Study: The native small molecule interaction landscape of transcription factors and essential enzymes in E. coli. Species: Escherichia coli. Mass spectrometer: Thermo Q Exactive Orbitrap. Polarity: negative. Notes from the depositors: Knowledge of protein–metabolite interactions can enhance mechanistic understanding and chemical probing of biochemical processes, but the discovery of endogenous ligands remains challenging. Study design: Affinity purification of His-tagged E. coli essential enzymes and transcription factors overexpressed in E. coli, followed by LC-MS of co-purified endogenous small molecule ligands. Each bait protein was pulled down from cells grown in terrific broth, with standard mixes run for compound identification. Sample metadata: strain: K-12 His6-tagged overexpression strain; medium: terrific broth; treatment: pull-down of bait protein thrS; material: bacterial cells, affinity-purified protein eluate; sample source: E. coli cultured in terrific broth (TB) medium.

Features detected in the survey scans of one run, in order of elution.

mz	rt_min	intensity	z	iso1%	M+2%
145.013	0.17	9.8e3	-	-	-
274.887	0.23	1.4e4	-	-	-
373.818	0.23	1.3e4	-	-	-
148.039	0.23	1.1e4	-	-	-
175.075	0.23	9.4e3	-	-	-
142.899	0.25	1.7e4	-	-	-
558.780	0.25	1.1e4	-	-	-
200.941	0.25	8.9e3	-	-	-
161.023	0.25	8.5e3	-	-	-
236.173	0.27	1.2e4	-	-	-
160.948	0.30	9.8e3	-	-	-
144.102	0.30	9.1e3	-	-	-
166.040	0.30	9.0e3	-	-	-
267.160	0.32	1.0e4	-	-	-
193.107	0.34	1.3e4	-	-	-
312.914	0.34	1.2e4	-	-	-
196.082	0.38	1.1e4	-	-	-
237.113	0.38	1.1e4	-	-	-
120.044	0.38	1.0e4	-	-	-
416.842	0.38	9.9e3	-	-	-
160.909	0.40	1.1e4	-	-	-
112.003	0.40	1.0e4	-	-	-
182.081	0.40	9.4e3	-	-	-
193.910	0.42	1.2e4	-	-	-
275.880	0.42	1.2e4	-	-	-
352.857	0.42	1.1e4	-	-	-
558.779	0.42	9.7e3	-	-	-
181.122	0.42	9.1e3	-	-	-
405.286	0.45	1.1e4	-	-	-
231.005	0.45	9.8e3	-	-	-
297.959	0.49	1.4e4	-	-	-
194.978	0.49	1.2e4	-	-	-
348.866	0.49	1.1e4	-	-	-
237.149	0.49	1.1e4	-	-	-
270.904	0.51	1.5e4	-	-	-
362.891	0.51	1.2e4	-	-	-
123.055	0.51	1.1e4	-	-	-
194.832	0.55	1.2e4	-	-	-
245.190	0.55	9.9e3	-	-	-
277.144	0.57	1.4e4	-	-	-
270.252	0.60	1.1e4	-	-	-
283.228	0.62	1.3e4	-	-	-
168.019	0.62	1.1e4	-	-	-
180.066	0.62	1.1e4	-	-	-
264.160	0.62	9.9e3	-	-	-
282.948	0.64	1.4e4	-	-	-
179.107	0.64	1.4e4	-	-	-
121.069	0.64	1.2e4	-	-	-
267.160	0.64	1.2e4	-	-	-
298.247	0.64	1.1e4	-	-	-
239.201	0.68	1.2e4	-	-	-
214.152	0.68	1.1e4	-	-	-
129.036	0.68	1.0e4	-	-	-
224.077	0.70	6.2e4	-	-	-
118.050	0.70	4.7e4	-	-	-
181.122	0.70	1.2e4	-	-	-
281.139	0.70	1.1e4	-	-	-
132.922	0.70	1.1e4	-	-	-
309.171	0.72	1.4e4	-	-	-
311.223	0.72	1.4e4	-	-	-
186.084	0.72	1.3e4	-	-	-
239.165	0.72	1.2e4	-	-	-
170.118	0.72	9.5e3	-	-	-
221.118	0.75	1.3e4	-	-	-
168.102	0.75	1.2e4	-	-	-
285.271	0.77	1.3e4	-	-	-
236.173	0.77	1.2e4	-	-	-
171.977	0.77	1.2e4	-	-	-
201.131	0.77	9.4e3	-	-	-
180.066	0.77	9.1e3	-	-	-
135.080	0.79	1.2e4	-	-	-
145.040	0.79	1.1e4	-	-	-
216.033	0.81	1.3e4	-	-	-
116.024	0.81	1.3e4	-	-	-
134.060	0.81	1.0e4	-	-	-
216.853	0.83	7.8e4	-	-	-
146.992	0.83	2.3e4	-	-	-
193.050	0.85	1.1e4	-	-	-
387.187	0.92	6.7e4	-	-	-
193.034	0.94	1.3e5	-	-	-
263.077	0.94	1.2e5	-	-	-
243.051	0.94	1.2e5	-	-	-
105.018	0.94	1.1e5	-	-	-
249.061	0.94	1.1e5	-	-	-
157.013	0.94	1.0e5	-	-	-
265.093	0.94	9.5e4	-	-	-
242.066	0.94	8.8e4	-	-	-
277.093	0.94	8.3e4	-	-	-
289.093	0.94	8.2e4	-	-	-
173.008	0.94	8.1e4	-	-	-
202.071	0.94	7.9e4	-	-	-
151.006	0.94	6.9e4	-	-	-
172.060	0.94	6.5e4	-	-	-
271.082	0.94	6.2e4	-	-	-
124.990	0.94	6.2e4	-	-	-
295.818	0.96	1.3e5	-	-	-
114.018	0.96	1.3e5	-	-	-
261.098	0.96	1.3e5	-	-	-
119.975	0.96	1.3e5	-	-	-
355.161	0.96	1.3e5	-	-	-
